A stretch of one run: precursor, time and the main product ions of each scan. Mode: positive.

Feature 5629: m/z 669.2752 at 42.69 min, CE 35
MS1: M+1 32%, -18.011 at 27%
1. 651.3998 Th, 100
2. 639.3098 Th, 14
3. 633.3480 Th, 6
4. 621.4070 Th, 7
5. 545.3817 Th, 3
6. 533.3760 Th, 21
7. 527.2719 Th, 3
8. 515.3269 Th, 7
9. 501.2572 Th, 3
10. 497.3879 Th, 3
11. 397.2789 Th, 7
12. 379.2755 Th, 6
13. 367.3319 Th, 5
14. 349.2421 Th, 4

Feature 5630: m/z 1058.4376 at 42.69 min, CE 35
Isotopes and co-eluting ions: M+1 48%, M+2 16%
1. 1036.1431 Th, 29
2. 876.3361 Th, 100
3. 832.4260 Th, 48
4. 654.0026 Th, 40

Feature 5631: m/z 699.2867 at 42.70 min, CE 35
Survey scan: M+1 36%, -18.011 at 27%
1. 682.4044 Th, 59
2. 681.3752 Th, 100
3. 670.4572 Th, 2
4. 669.3367 Th, 10
5. 651.3535 Th, 2

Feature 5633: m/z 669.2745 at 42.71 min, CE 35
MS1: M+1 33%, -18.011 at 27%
1. 651.3972 Th, 100
2. 639.2245 Th, 14
3. 633.4699 Th, 8
4. 621.3162 Th, 8
5. 545.4199 Th, 2
6. 533.3751 Th, 23
7. 527.3120 Th, 5
8. 515.3041 Th, 5
9. 397.2028 Th, 10
10. 379.3181 Th, 4
11. 367.3036 Th, 6
12. 349.3161 Th, 3

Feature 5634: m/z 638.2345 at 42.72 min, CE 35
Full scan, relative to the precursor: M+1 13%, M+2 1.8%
1. 619.3872 Th, 4
2. 475.9274 Th, 5
3. 458.9961 Th, 35
4. 458.2361 Th, 7
5. 441.1246 Th, 34
6. 440.4817 Th, 7
7. 423.1631 Th, 19
8. 410.8422 Th, 4
9. 405.0084 Th, 13
10. 393.0553 Th, 6
11. 319.1735 Th, 34
12. 301.2278 Th, 5
13. 249.0587 Th, 5
14. 211.0095 Th, 100

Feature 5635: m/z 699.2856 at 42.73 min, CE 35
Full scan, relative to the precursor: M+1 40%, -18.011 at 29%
1. 682.3206 Th, 54
2. 681.3655 Th, 100
3. 670.4319 Th, 3
4. 669.2734 Th, 9

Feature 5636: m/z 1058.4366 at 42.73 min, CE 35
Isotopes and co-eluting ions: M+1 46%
1. 968.4651 Th, 100

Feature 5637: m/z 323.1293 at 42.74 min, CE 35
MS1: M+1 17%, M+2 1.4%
1. 308.1825 Th, 10
2. 305.2291 Th, 2
3. 295.2227 Th, 23
4. 292.1509 Th, 7
5. 291.1321 Th, 92
6. 276.1801 Th, 2
7. 263.1221 Th, 12
8. 259.1206 Th, 15
9. 231.1547 Th, 3
10. 199.0904 Th, 26
11. 161.0227 Th, 100
12. 136.9533 Th, 19
13. 133.0384 Th, 3
14. 104.9518 Th, 2

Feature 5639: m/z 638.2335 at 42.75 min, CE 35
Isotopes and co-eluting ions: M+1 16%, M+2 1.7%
1. 476.0496 Th, 3
2. 459.0729 Th, 42
3. 458.1859 Th, 7
4. 441.1447 Th, 32
5. 440.4766 Th, 5
6. 422.9627 Th, 20
7. 410.7652 Th, 3
8. 405.1298 Th, 10
9. 392.8772 Th, 5
10. 319.0748 Th, 40
11. 301.1248 Th, 5
12. 249.0677 Th, 3
13. 231.0684 Th, 6
14. 211.0042 Th, 100

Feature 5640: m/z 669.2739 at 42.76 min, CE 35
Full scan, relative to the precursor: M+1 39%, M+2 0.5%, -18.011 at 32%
1. 651.3049 Th, 100
2. 639.2791 Th, 13
3. 633.4636 Th, 7
4. 621.3627 Th, 8
5. 545.4213 Th, 3
6. 533.3591 Th, 28
7. 527.2485 Th, 4
8. 515.2770 Th, 7
9. 513.3741 Th, 2
10. 497.3361 Th, 3
11. 397.1887 Th, 8
12. 379.2677 Th, 5
13. 367.2020 Th, 5
14. 349.3049 Th, 5

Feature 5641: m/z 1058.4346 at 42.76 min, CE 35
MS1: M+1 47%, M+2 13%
1. 1049.7375 Th, 75
2. 1044.1895 Th, 54
3. 1040.4171 Th, 88
4. 1008.7701 Th, 55
5. 993.5134 Th, 61
6. 933.2354 Th, 87
7. 926.1603 Th, 55
8. 898.0891 Th, 61
9. 742.2900 Th, 100

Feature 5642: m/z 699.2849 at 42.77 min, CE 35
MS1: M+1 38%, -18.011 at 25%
1. 682.4273 Th, 54
2. 681.3909 Th, 100
3. 670.3813 Th, 3
4. 669.3947 Th, 6
5. 663.3841 Th, 2
6. 651.4185 Th, 3

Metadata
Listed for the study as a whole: Petroselinum crispum, blank sample
MS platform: LTQ-FT (Thermo Fisher Scientific)
Sample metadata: organism: Petroselinum crispum; cultivar: Paramount; tissue: root; treatment: cultivation shelf grown, 15N labeled
Dataset: LC-MS analysis of parsley
